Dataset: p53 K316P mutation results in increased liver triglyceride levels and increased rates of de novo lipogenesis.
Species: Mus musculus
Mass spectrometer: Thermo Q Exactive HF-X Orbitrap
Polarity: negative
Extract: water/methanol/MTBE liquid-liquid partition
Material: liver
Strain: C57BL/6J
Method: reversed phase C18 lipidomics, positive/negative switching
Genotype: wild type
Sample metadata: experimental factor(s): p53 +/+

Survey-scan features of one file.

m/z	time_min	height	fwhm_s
218.758	0.12	2.5e5	12
581.053	0.12	7.4e4	10
864.537	0.13	1.2e5	12
451.001	0.15	6.4e4	10
249.978	0.17	6.5e4	9
206.972	0.18	1.0e5	35
232.764	0.18	7.6e4	10
340.203	0.20	6.0e4	9
327.006	0.22	8.6e4	7
267.144	0.26	6.9e4	12
297.244	0.26	6.5e4	9
282.982	0.31	6.2e4	16
862.607	0.33	3.6e5	7
863.559	0.33	1.8e5	7
284.020	0.33	6.8e4	6
648.044	0.33	5.4e4	9
218.753	0.36	2.5e5	13
254.987	0.36	7.5e4	7
332.998	0.36	5.8e4	8
500.042	0.38	7.7e4	8
581.051	0.38	7.6e4	12
228.946	0.38	7.1e4	13
1185.835	0.39	1.0e5	38
1051.079	0.39	7.0e4	7
304.984	0.39	5.4e4	9
286.993	0.45	8.8e4	26
498.043	0.47	1.1e5	30
294.183	0.47	8.5e4	24
358.995	0.47	6.4e4	10
229.071	0.48	7.7e4	11
314.987	0.48	6.1e4	7
324.991	0.48	4.6e4	7
266.987	0.50	9.5e4	36
1216.830	0.50	9.1e4	20
863.528	0.52	4.1e5	15
862.634	0.52	1.9e5	10
218.756	0.53	1.4e5	5
307.000	0.55	8.9e4	15
1800.119	0.58	1.2e5	31
257.029	0.58	8.5e4	10
219.845	0.60	8.5e4	11
321.211	0.62	9.9e4	34
300.992	0.62	8.6e4	12
497.096	0.62	7.1e4	14
542.089	0.64	9.7e4	45
340.204	0.64	9.0e4	21
391.001	0.64	7.0e4	10
1765.946	0.66	1.2e5	12
861.616	0.66	1.0e5	17
314.987	0.66	8.2e4	7
683.044	0.66	8.1e4	11
264.991	0.66	6.5e4	8
304.984	0.66	5.3e4	13
332.998	0.68	6.9e4	8
228.947	0.68	6.7e4	18
863.547	0.69	3.2e5	10
843.064	0.69	9.2e4	6
268.985	0.69	8.4e4	13
432.992	0.69	7.3e4	13
423.007	0.69	6.6e4	9
442.019	0.69	6.1e4	6
218.752	0.73	2.3e5	17
1228.830	0.73	1.2e5	13
862.605	0.74	3.6e5	9
864.545	0.78	1.1e5	10
435.023	0.79	9.4e4	25
312.172	0.79	9.0e4	37
356.998	0.82	6.8e4	11
581.052	0.84	6.3e4	10
264.991	0.85	8.5e4	7
254.987	0.85	5.9e4	8
331.022	0.87	9.1e4	24
340.203	0.87	8.2e4	18
861.596	0.87	7.1e4	10
431.012	0.87	6.3e4	8
316.984	0.87	5.9e4	6
284.020	0.89	9.8e4	33
862.631	0.90	2.3e5	5
258.020	0.90	1.2e5	34
843.066	0.90	8.2e4	15
498.043	0.90	7.9e4	11
405.016	0.90	6.9e4	10
381.232	0.92	9.1e4	11
341.004	0.92	6.2e4	12
864.526	0.94	1.2e5	10
229.073	0.94	5.9e4	16
307.000	0.94	5.4e4	9
680.038	0.95	8.1e4	10
1566.963	0.95	7.6e4	11
454.037	0.97	8.9e4	28
391.001	0.97	7.1e4	11
497.096	0.99	7.5e4	11
294.183	0.99	7.4e4	11
218.988	0.99	4.9e4	5
250.995	1.01	5.0e4	5
500.042	1.03	5.4e4	6
286.993	1.04	8.0e4	12
242.986	1.04	6.6e4	4
392.998	1.04	6.1e4	6
1185.835	1.06	1.2e5	11
332.998	1.06	9.4e4	17
257.029	1.06	8.3e4	8
862.585	1.08	2.7e5	19
650.261	1.11	4.4e5	5
302.219	1.11	3.1e5	8
864.525	1.11	1.4e5	28
1029.578	1.14	9.5e5	4
517.285	1.14	8.8e5	8
248.960	1.14	8.0e5	6
357.055	1.14	7.2e5	4
677.256	1.14	3.3e5	8
243.062	1.16	7.6e5	7
566.278	1.16	4.3e5	4
554.317	1.16	1.7e5	10
225.061	1.16	1.4e5	10
347.060	1.18	4.4e5	10
401.064	1.18	3.2e5	14
1799.114	1.18	1.5e5	41
214.145	1.21	2.7e5	12
366.109	1.23	4.6e5	13
269.088	1.23	2.9e5	11
423.276	1.23	9.9e4	8
242.176	1.25	3.0e5	13
498.344	1.25	2.4e5	9
415.234	1.25	1.6e5	5
277.074	1.27	2.6e5	13
372.240	1.27	1.4e5	9
540.089	1.27	1.1e5	33
487.307	1.27	1.0e5	14
335.198	1.27	5.3e4	9
405.265	1.30	8.2e5	14
501.323	1.30	2.2e5	13
533.313	1.30	2.1e5	12
329.234	1.30	1.9e5	20
292.229	1.30	1.8e5	14
863.597	1.30	1.1e5	20
351.219	1.30	8.8e4	9
329.043	1.30	8.1e4	10
305.224	1.32	1.3e5	10
545.382	1.32	9.2e4	22
862.523	1.32	8.0e4	18
349.202	1.34	1.7e5	14
374.256	1.34	1.5e5	18
465.322	1.34	7.2e4	16
327.218	1.34	7.1e4	14
327.006	1.34	5.3e4	11
1201.839	1.36	1.5e5	10
323.190	1.36	6.5e4	15
387.026	1.36	5.7e4	9
310.239	1.38	1.4e5	15
326.234	1.38	1.1e5	20
843.065	1.38	8.3e4	14
436.985	1.38	7.0e4	10
862.592	1.40	2.9e5	20
376.271	1.40	2.6e5	11
319.203	1.40	2.6e5	18
324.218	1.40	1.6e5	18
356.245	1.40	1.1e5	20
453.287	1.42	1.6e5	14
863.618	1.42	1.2e5	30
1216.831	1.42	9.0e4	16
330.266	1.42	7.4e4	6
268.985	1.44	8.9e4	10
1198.816	1.44	7.6e4	11
401.005	1.44	7.1e4	16
320.998	1.44	7.0e4	8
341.109	1.44	5.8e4	7
358.260	1.47	1.2e5	22
571.397	1.47	8.3e4	10
248.996	1.47	7.9e4	6
505.012	1.47	7.8e4	19
374.245	1.49	1.3e5	15
310.178	1.49	1.2e5	21
366.242	1.49	9.7e4	8
423.008	1.49	8.3e4	19
389.005	1.49	7.3e4	15
466.995	1.49	6.9e4	6
425.004	1.49	5.6e4	9
282.982	1.49	5.4e4	14
1565.961	1.51	2.2e5	208
495.008	1.51	7.4e4	8
442.019	1.51	5.4e4	5
311.223	1.53	1.5e5	36
487.020	1.53	7.5e4	14
307.000	1.53	7.0e4	17
408.992	1.53	6.7e4	15
331.249	1.55	1.6e5	17
486.345	1.55	9.5e4	22
332.998	1.55	8.8e4	46
371.208	1.55	8.6e4	10
380.997	1.55	8.2e4	22
236.996	1.55	6.9e4	24
418.995	1.55	6.8e4	8
232.984	1.55	5.5e4	12
308.224	1.57	3.7e5	18
218.756	1.57	1.7e5	37
475.269	1.57	1.0e5	20
442.318	1.57	9.8e4	13
347.013	1.57	8.1e4	9
527.372	1.57	7.9e4	10
461.005	1.57	5.5e4	17
309.175	1.59	7.0e5	27
313.239	1.59	2.7e5	27
500.360	1.59	1.8e5	28
336.991	1.59	1.0e5	9
331.000	1.59	9.6e4	13
529.306	1.59	8.2e4	17
296.997	1.59	7.9e4	22
370.995	1.59	7.3e4	19
511.020	1.59	6.0e4	10
456.334	1.61	3.0e5	20
298.994	1.61	9.3e4	10
280.985	1.61	7.3e4	17
284.997	1.61	7.1e4	15
499.172	1.61	6.6e4	13
324.991	1.61	6.0e4	10
1765.950	1.63	9.5e4	12
413.004	1.63	8.6e4	36
454.037	1.63	8.0e4	12
427.001	1.63	6.1e4	12
468.334	1.66	1.1e5	19
361.280	1.66	9.0e4	11
361.010	1.66	9.0e4	14
421.156	1.66	8.4e4	10
316.984	1.66	8.4e4	30
445.011	1.66	7.3e4	20
281.003	1.66	6.5e4	24
385.224	1.68	3.5e5	12
431.185	1.68	2.2e5	15
390.241	1.68	8.2e4	13
338.988	1.68	7.2e4	18
1199.823	1.68	6.7e4	8
863.546	1.70	2.9e5	24
529.387	1.70	1.4e5	23
485.280	1.70	1.3e5	36
421.227	1.70	1.3e5	18
861.621	1.70	9.0e4	13
247.000	1.70	8.6e4	12
433.011	1.70	8.4e4	18
622.482	1.72	1.4e5	24
447.007	1.72	9.5e4	15
437.023	1.72	9.1e4	18
257.029	1.72	8.4e4	10
350.247	1.72	7.3e4	15
862.543	1.72	7.1e4	12
459.027	1.72	6.7e4	11
283.001	1.72	6.6e4	9
353.201	1.75	4.9e5	32
397.227	1.75	3.5e5	38
305.224	1.75	1.2e5	18
452.037	1.75	1.1e5	33
356.998	1.75	9.3e4	11
435.007	1.75	7.7e4	29
386.988	1.75	7.3e4	18
863.530	1.77	3.3e5	14
431.013	1.77	9.2e4	18
387.026	1.77	8.6e4	17
465.017	1.77	8.1e4	9
220.984	1.77	6.5e4	9
360.276	1.79	3.2e5	17
483.313	1.79	1.2e5	14
514.376	1.79	1.0e5	16
473.004	1.79	9.1e4	15
469.011	1.79	8.6e4	6
529.012	1.79	6.6e4	13
295.001	1.79	6.3e4	11
517.011	1.79	6.0e4	7
482.350	1.81	1.8e5	24
636.497	1.81	1.4e5	27
402.233	1.81	1.4e5	10
348.992	1.81	8.7e4	10
385.011	1.81	7.8e4	15
406.995	1.81	6.8e4	29
450.983	1.81	6.6e4	11
497.096	1.81	6.3e4	18
425.004	1.82	9.3e4	11
495.008	1.82	7.5e4	13
384.992	1.82	6.7e4	15
269.213	1.82	6.5e4	11
297.153	1.85	8.1e5	27
206.972	1.85	1.3e5	33
268.986	1.85	8.2e4	17
351.007	1.85	6.5e4	20
229.073	1.85	6.0e4	16
864.525	1.87	1.4e5	20
1228.829	1.87	1.3e5	14
340.984	1.87	9.2e4	25
363.007	1.87	9.0e4	33
469.285	1.87	8.9e4	18
382.995	1.87	8.4e4	9
326.989	1.87	5.3e4	11
862.590	1.89	2.9e5	19
405.017	1.89	1.2e5	32
487.002	1.89	9.5e4	20
397.011	1.89	8.8e4	26
346.994	1.89	8.7e4	44
439.002	1.89	8.4e4	13
310.994	1.89	6.7e4	17
470.349	1.92	5.9e5	24
441.253	1.92	2.0e5	46
277.185	1.92	1.9e5	20
893.042	1.92	1.5e5	122
323.013	1.92	7.0e4	18
250.936	1.94	7.8e4	19
466.996	1.94	7.4e4	17
292.984	1.94	7.1e4	10
321.211	1.96	3.5e5	29
279.164	1.96	1.7e5	38
316.258	1.96	9.5e4	9
473.283	1.96	9.5e4	28
433.011	1.96	9.1e4	21
399.008	1.96	8.0e4	22
337.206	1.98	3.0e5	40
845.075	1.98	1.4e5	60
471.334	1.98	1.2e5	15
863.597	1.98	9.9e4	20
461.004	1.98	8.9e4	9
360.991	1.98	8.8e4	16
313.175	1.98	8.3e4	13
338.988	1.98	7.5e4	9
365.165	1.98	6.9e4	19
381.232	2.00	2.2e5	31
459.099	2.00	1.8e5	21
313.165	2.00	1.5e5	22
425.258	2.00	1.4e5	31
379.001	2.00	1.1e5	18
469.030	2.00	9.7e4	15
248.996	2.00	7.4e4	23
380.998	2.00	6.1e4	14
484.365	2.02	9.7e5	27
457.102	2.02	2.0e5	19
1185.835	2.02	1.2e5	19
233.155	2.02	1.0e5	11
235.926	2.02	8.7e4	32
220.984	2.02	8.5e4	17
355.020	2.02	7.8e4	15
355.001	2.02	7.8e4	24
318.982	2.02	7.2e4	5
218.757	2.04	1.9e5	23
586.317	2.04	1.3e5	14
247.000	2.04	1.1e5	33
300.992	2.04	1.0e5	56
316.984	2.04	8.8e4	20
267.144	2.06	2.0e5	21
464.998	2.06	8.5e4	21
394.995	2.06	8.4e4	25
861.600	2.06	8.0e4	19
315.254	2.08	3.4e5	23
314.988	2.08	1.3e5	71
422.251	2.08	1.2e5	16
397.010	2.08	1.2e5	9
395.232	2.08	1.1e5	21
204.989	2.08	1.1e5	9
435.007	2.08	1.0e5	11
537.018	2.08	9.2e4	11
408.992	2.08	9.2e4	22
250.994	2.08	9.0e4	24
324.991	2.08	8.7e4	25
533.006	2.08	8.5e4	9
336.991	2.08	7.9e4	27
376.986	2.08	7.8e4	8
266.152	2.11	4.9e5	30
563.319	2.11	1.4e5	13
415.001	2.11	1.1e5	9
519.027	2.11	1.0e5	12
598.341	2.11	8.3e4	18
417.017	2.11	8.3e4	9
489.017	2.11	6.7e4	12
414.284	2.11	5.8e4	10
619.290	2.13	7.7e5	12
291.200	2.13	3.4e5	17
555.274	2.13	2.0e5	9
421.227	2.13	1.2e5	20
540.089	2.13	1.0e5	22
463.001	2.13	9.5e4	20
485.005	2.13	8.7e4	27
427.001	2.13	8.1e4	12
260.021	2.13	7.2e4	17
498.381	2.15	2.0e5	29
258.021	2.15	2.0e5	39
340.204	2.15	1.6e5	106
341.004	2.15	1.3e5	71
447.008	2.15	9.1e4	20
392.998	2.15	8.8e4	28
368.998	2.15	8.1e4	33
596.336	2.17	7.9e5	21
432.222	2.17	5.8e5	17
502.295	2.17	2.9e5	19
405.261	2.17	1.6e5	25
418.995	2.17	1.2e5	21
471.008	2.17	1.0e5	39
257.005	2.17	9.7e4	62
542.090	2.17	9.1e4	7
307.000	2.17	8.1e4	16
339.007	2.17	7.4e4	30
411.007	2.17	6.7e4	10
310.178	2.19	1.4e5	9
493.366	2.19	1.3e5	23
544.269	2.19	1.2e5	7
373.011	2.19	1.1e5	34
